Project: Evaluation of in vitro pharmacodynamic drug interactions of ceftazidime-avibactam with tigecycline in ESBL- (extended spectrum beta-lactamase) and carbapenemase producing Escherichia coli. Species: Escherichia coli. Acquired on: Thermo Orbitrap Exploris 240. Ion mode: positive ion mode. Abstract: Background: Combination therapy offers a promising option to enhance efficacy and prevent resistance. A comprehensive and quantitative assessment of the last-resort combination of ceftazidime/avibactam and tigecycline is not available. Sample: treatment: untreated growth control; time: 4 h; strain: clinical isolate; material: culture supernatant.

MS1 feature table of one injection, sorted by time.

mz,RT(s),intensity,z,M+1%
633.3803,411,8.9e5,-,-
570.3235,411,7.2e5,-,-
568.3080,411,6.7e5,-,-
116.0577,411,6.5e5,-,-
508.2482,411,5.2e5,-,-
286.2120,412,4.0e6,1,20
572.3277,412,2.9e6,-,-
365.1789,412,2.9e6,-,-
117.0763,412,2.4e6,-,-
555.3126,412,1.2e6,-,-
228.4162,412,1.1e6,-,-
381.1529,412,1.1e6,-,-
182.0809,412,9.8e5,-,-
412.1893,412,8.7e5,-,-
68.0492,412,8.7e5,-,-
71.0620,412,7.6e5,-,-
211.1049,412,6.2e5,-,-
685.3861,412,5.8e5,-,-
417.2339,412,5.6e5,-,-
303.1311,412,5.4e5,-,-
318.1443,413,5.4e6,1,25
640.3538,413,5.4e6,1,30
398.1682,413,5.0e6,1,18
741.3988,413,4.7e6,1,38
116.0876,413,4.1e6,-,-
702.4013,413,3.9e6,1,36
213.1595,413,3.8e6,-,-
475.2755,413,1.4e6,1,36
677.3489,413,1.4e6,-,-
116.1034,413,1.3e6,-,-
645.4169,413,1.0e6,-,-
724.3832,413,7.7e5,-,-
103.1228,413,5.5e5,-,-
424.2072,414,6.2e6,1,20
185.1646,414,2.2e6,-,-
783.4114,414,1.0e6,-,-
746.4277,414,1.0e6,-,-
148.0602,414,9.5e5,-,-
247.1284,414,9.3e5,-,-
72.0795,414,8.5e5,-,-
361.2095,414,8.4e5,-,-
517.2972,414,6.5e5,-,-
493.2649,414,6.1e5,-,-
117.0673,415,5.0e6,-,-
74.0784,415,1.0e6,-,-
528.1867,415,8.0e5,-,-
348.1581,415,5.0e5,-,-
717.4013,416,6.3e6,1,37
458.1915,416,3.0e6,1,34
143.1176,416,2.4e6,-,-
739.3834,416,1.9e6,-,-
700.3862,416,1.5e6,1,39
68.0493,416,9.2e5,-,-
380.1787,417,5.4e6,1,22
715.3856,417,5.3e6,1,34
396.1525,417,1.6e6,-,-
737.3674,417,1.3e6,-,-
271.1285,417,1.2e6,-,-
399.2346,417,1.1e6,-,-
304.1322,417,5.5e5,-,-
675.3332,417,5.5e5,-,-
346.1968,417,2.8e6,1,15
570.3121,417,1.8e6,-,-
388.2267,417,1.7e6,-,-
240.1340,417,1.6e6,-,-
744.4124,417,1.3e6,1,70
515.2810,417,1.1e6,-,-
359.1939,417,8.0e5,-,-
412.2184,417,5.8e5,-,-
425.1791,417,5.2e5,-,-
636.3260,417,5.0e5,-,-
272.1602,418,5.9e6,1,14
503.2703,418,7.5e5,-,-
442.1966,419,1.2e6,1,24
275.1234,420,1.8e6,-,-
366.1767,420,1.7e6,-,-
451.2181,420,9.5e5,-,-
513.2370,420,7.8e5,1,32
409.2052,421,2.0e6,-,-
237.0867,422,6.8e6,1,11
495.2442,422,2.2e6,1,25
177.1020,422,8.4e5,-,-
187.1075,423,3.1e6,1,11
120.0805,423,2.7e6,1,11
402.2130,423,1.5e6,1,22
146.0598,423,6.2e5,-,-
400.2185,424,1.6e6,-,-
507.2441,424,1.3e6,-,-
509.2599,424,1.2e6,1,27
491.2525,424,9.2e5,1,20
229.1424,424,7.1e5,-,-
347.1709,424,6.5e5,-,-
301.1187,424,6.4e5,-,-
256.1653,424,5.6e5,-,-
378.1689,425,3.0e6,1,15
229.1487,425,2.9e6,1,5
281.1603,425,2.4e6,1,14
217.1180,425,1.4e6,1,15
267.1335,425,1.2e6,-,-
246.1445,425,1.1e6,-,-
374.1918,425,5.5e5,-,-
446.1889,425,4.9e5,-,-
382.1967,426,2.9e6,1,17
599.3387,426,1.6e6,1,35
429.2338,426,5.5e5,-,-
317.1814,426,5.4e5,-,-
302.1818,427,9.7e5,1,16
459.2552,427,6.3e5,-,-
310.1757,427,6.1e5,-,-
339.1658,427,5.9e5,-,-
566.2922,428,8.6e5,1,30
417.1797,428,8.3e5,1,42
470.2603,428,7.9e5,-,-
221.0951,429,1.9e6,1,10
496.2870,429,1.4e6,1,26
477.2368,429,9.5e5,1,26
230.0921,429,9.0e5,-,-
334.1967,429,5.5e5,-,-
272.1965,429,5.2e6,1,15
399.2346,429,4.0e6,1,20
489.2547,429,9.1e5,-,-
174.1122,429,7.6e5,-,-
358.1603,430,1.4e6,1,11
356.1448,430,6.3e5,-,-
116.0750,430,6.1e5,-,-
394.1969,430,5.2e5,-,-
483.2918,430,5.2e5,-,-
313.1213,431,1.1e6,-,-
463.2157,431,1.1e6,1,22
321.1682,431,7.8e5,-,-
513.2812,432,3.4e6,1,37
523.2389,432,1.8e6,1,21
71.0683,432,1.1e6,-,-
69.7839,433,7.5e5,-,-
665.3489,433,5.4e5,1,46
173.1282,434,5.5e6,1,10
557.2598,434,4.5e6,1,32
70.0638,434,3.5e6,-,-
280.1311,434,2.0e6,-,-
301.1152,434,9.4e5,-,-
220.1308,434,7.3e5,-,-
622.3075,434,5.9e5,-,-
571.4166,435,2.6e6,1,27
568.2966,435,7.9e5,1,23
607.3077,435,6.1e5,-,-
329.1815,436,4.4e6,1,16
447.2443,436,3.4e6,1,24
219.1392,436,7.7e5,-,-
302.1706,436,6.8e5,-,-
692.3599,437,2.0e6,1,29
260.1602,437,1.2e6,-,-
251.1136,437,1.0e6,-,-
189.1276,437,1.0e6,-,-
74.0599,437,5.3e5,-,-
360.1545,438,6.4e5,-,-
626.3495,439,3.7e6,1,30
452.1899,439,3.1e6,1,25
404.2264,439,1.7e6,1,26
69.0697,439,1.2e6,-,-
795.4705,439,1.2e6,1,44
594.3598,439,1.0e6,1,31
285.1012,439,9.4e5,-,-
305.1126,439,7.8e5,-,-
685.4228,439,6.3e5,-,-
763.4811,439,5.8e5,-,-
291.1546,439,5.6e5,-,-
272.1965,440,4.7e6,1,15
613.3654,440,2.2e6,1,36
304.1685,440,1.2e6,-,-
527.2815,440,1.2e6,-,-
498.1378,440,6.3e5,-,-
303.2022,440,6.1e5,-,-
652.3400,440,5.8e5,-,-
461.2600,440,5.6e5,-,-
468.2809,441,1.1e6,1,27
373.2077,441,8.0e5,-,-
410.2028,441,1.3e6,1,20
331.2083,441,1.2e6,-,-
173.0918,441,1.1e6,-,-
132.0653,441,1.1e6,-,-
385.2189,441,8.7e5,-,-
175.0897,441,7.7e5,-,-
274.1759,441,6.6e5,-,-
330.0593,442,2.4e6,1,7
283.1260,442,1.6e6,1,14
357.2128,442,1.3e6,-,-
353.1815,442,7.1e5,-,-
347.1708,442,6.0e5,-,-
292.1288,442,5.5e5,-,-
90.0548,443,1.1e6,-,-
116.0678,443,7.4e5,-,-
404.1785,443,6.3e5,-,-
499.2138,443,5.1e5,-,-
471.2554,444,2.9e6,1,24
401.2867,444,2.6e6,1,17
197.1282,444,1.9e6,1,13
500.3548,444,1.1e6,1,23
242.1497,444,8.9e5,-,-
225.1231,444,7.1e5,-,-
506.3331,444,5.7e5,1,30
154.0860,444,5.7e5,-,-
183.0842,445,2.8e6,-,-
526.3227,445,2.2e6,1,29
371.2285,445,2.0e6,1,16
493.2374,445,9.8e5,-,-
313.1213,445,9.6e5,-,-
475.2393,445,9.3e5,1,18
502.2864,445,8.6e5,-,-
452.2131,445,5.9e5,-,-
334.1968,445,5.4e5,-,-
440.2135,445,5.4e5,-,-
460.3124,446,5.3e6,1,19
312.1526,446,2.7e6,-,-
454.3017,446,1.0e6,-,-
579.3339,446,5.5e5,-,-
201.1232,447,5.3e6,1,9
581.3283,447,4.7e6,1,24
509.2112,447,3.2e6,1,24
338.1707,447,2.8e6,1,19
376.1265,447,2.7e6,-,-
489.3025,447,2.3e6,1,26
299.1000,447,1.6e6,-,-
271.1529,447,1.2e6,-,-
373.2805,447,8.7e5,1,24
629.3282,447,8.2e5,-,-
565.2374,447,7.4e5,-,-
438.1746,447,6.9e5,-,-
425.1793,447,6.5e5,-,-
396.1639,447,6.3e5,-,-
452.1900,448,3.3e6,1,17
143.0813,448,1.2e6,-,-
285.1012,448,1.2e6,-,-
291.0739,448,8.6e5,-,-
650.2897,448,6.2e5,-,-
293.1625,448,5.6e5,-,-
275.1386,448,5.5e5,-,-
257.0895,449,6.4e6,1,11
366.0824,449,2.3e6,-,-
513.1716,449,2.2e6,-,-
74.0599,449,1.1e6,-,-
201.1363,449,5.5e5,-,-
507.2110,449,5.1e5,-,-
383.1000,449,5.1e5,-,-
551.1273,450,5.2e6,-,-
295.0452,450,4.7e6,1,8
323.0570,450,2.8e6,1,11
622.1642,450,2.5e6,-,-
346.1968,450,2.1e6,1,15
553.1253,450,9.9e5,-,-
136.0755,451,6.7e6,1,8
123.0438,451,1.6e6,-,-
490.1458,451,9.7e5,1,23
119.0489,451,9.6e5,-,-
514.0746,451,8.4e5,-,-
352.1378,451,5.4e5,-,-
714.1902,451,5.3e5,-,-
188.1010,452,2.6e6,1,5
147.0438,452,1.6e6,-,-
210.0637,452,1.1e6,-,-
433.2189,452,1.1e6,1,25
171.0745,452,7.5e5,-,-
371.0402,452,5.5e5,-,-
257.1128,452,5.2e5,-,-
420.1526,453,5.4e6,1,18
259.0921,453,2.5e6,1,12
440.1657,453,1.9e6,1,15
555.1326,453,1.5e6,1,22
333.0843,453,1.5e6,1,16
458.1083,453,1.2e6,1,25
517.1768,453,1.1e6,-,-
593.0882,453,8.7e5,-,-
284.1003,453,8.2e5,-,-
297.0479,453,7.6e5,-,-
335.0038,453,4.3e6,1,13
382.1370,453,3.4e6,1,18
372.9596,453,1.5e6,1,14
420.0929,453,6.9e5,-,-
62.0599,453,6.5e5,-,-
477.0220,453,4.9e5,1,26
87.0439,455,1.2e6,-,-
86.0599,455,1.0e6,-,-
122.9243,455,5.7e5,-,-
570.3234,456,1.6e6,1,26
400.2007,456,1.5e6,-,-
239.1540,456,1.4e6,-,-
445.2204,456,1.1e6,1,25
473.2266,456,8.5e5,1,25
439.2423,456,6.5e5,-,-
435.2708,457,6.0e6,1,23
407.2647,457,5.2e6,1,25
281.1006,457,4.5e6,1,11
292.1166,457,3.0e6,-,-
164.0915,457,1.3e6,-,-
254.1608,457,8.4e5,-,-
612.3339,457,7.6e5,1,28
278.1971,457,6.6e5,-,-
146.0809,457,6.2e5,-,-
265.0347,458,1.5e6,-,-
244.2129,458,8.4e5,1,11
144.1017,458,5.1e5,-,-
338.1706,459,7.0e5,-,-
404.1689,460,1.1e6,-,-
411.2363,460,7.1e5,1,28
313.1631,460,5.6e5,-,-
275.2073,461,4.0e6,1,14
509.2112,461,2.5e6,1,25
328.1264,461,1.6e6,1,9
225.1707,461,8.4e5,-,-
592.2478,461,8.1e5,1,29
521.2476,461,6.5e5,-,-
376.1265,461,5.8e5,-,-
461.2599,461,5.2e5,1,27
366.2131,462,6.1e6,1,20
233.1492,462,3.9e6,1,12
289.0614,462,3.3e6,-,-
454.3017,462,2.2e6,1,20
420.1525,462,2.2e6,1,21
427.2546,462,1.4e6,1,24
371.2285,462,5.5e5,-,-
116.0677,462,5.0e5,-,-
571.2646,463,2.5e6,1,23
500.3546,463,1.3e6,1,26
471.2554,463,1.2e6,1,21
214.1264,463,1.2e6,-,-
233.0952,463,9.2e5,-,-
190.0530,463,6.5e5,-,-
74.0598,463,5.2e5,-,-
150.0581,464,6.8e6,-,-
447.2443,464,1.5e6,1,17
740.3921,464,5.7e5,-,-
400.2185,464,5.3e5,1,27
373.2077,465,7.4e5,1,20
225.0979,465,5.4e6,1,10
290.1706,465,3.5e6,1,15
173.1282,465,2.2e6,-,-
201.1231,465,2.0e6,1,10
215.1267,465,1.1e6,-,-
155.0813,465,5.3e5,-,-
300.2026,466,1.5e6,1,11
143.0813,466,1.5e6,-,-
277.0849,466,1.0e6,1,14
272.1965,467,2.9e6,1,15
199.1075,467,1.7e6,1,8
554.2921,467,1.5e6,1,25
555.3854,467,1.2e6,1,31
173.0918,467,8.9e5,-,-
721.3864,467,8.5e5,-,-
281.1240,467,5.4e5,-,-
116.0722,468,1.4e6,-,-
259.1530,468,7.8e5,-,-
570.3236,469,3.8e6,1,33
246.1446,469,1.3e6,-,-
157.0969,469,7.1e5,-,-
452.1899,469,6.6e5,1,18
129.1020,469,6.5e5,-,-
303.2022,470,1.1e6,-,-
230.1496,471,4.0e6,1,11
359.2649,471,3.1e6,1,18
341.1815,471,2.7e6,1,16
271.1528,471,7.0e5,-,-
424.2074,471,6.6e5,-,-
222.0758,472,2.0e6,1,11
302.1706,472,1.0e6,1,18
778.4076,472,7.7e5,-,-
483.2919,474,6.3e6,1,26
398.1683,474,7.6e5,1,20
412.1822,474,5.9e5,-,-
719.4171,475,1.4e6,1,37
213.1595,475,9.7e5,-,-
305.1339,475,8.5e5,1,20
546.3125,475,7.4e5,-,-
148.0966,475,6.3e5,-,-
461.2600,475,6.1e5,-,-
185.1646,475,5.5e5,-,-
405.2128,476,4.4e6,1,19
90.0548,476,7.5e5,-,-
879.4551,477,1.7e6,1,45
598.3299,477,1.2e6,1,30
320.1813,477,8.3e5,1,14
364.1975,477,7.7e5,-,-
206.1020,478,5.2e5,-,-
277.1179,479,3.2e6,1,19
357.2129,479,2.8e6,1,21
535.2504,479,1.9e6,1,31
674.3495,479,8.4e5,1,31
227.6546,479,8.3e5,-,-
104.0704,480,4.4e6,1,5
290.1707,480,3.6e6,1,11
175.1075,480,2.2e6,-,-
201.1232,480,1.3e6,1,12
385.2192,480,8.4e5,1,20
160.0966,480,8.4e5,-,-
447.2445,480,7.4e5,-,-
129.1021,480,6.5e5,-,-
74.0599,480,6.4e5,-,-
346.1969,480,6.2e5,-,-
398.1342,480,5.7e5,-,-
294.1445,480,5.3e5,-,-
258.1560,480,5.2e5,-,-
217.0817,481,3.6e6,-,-
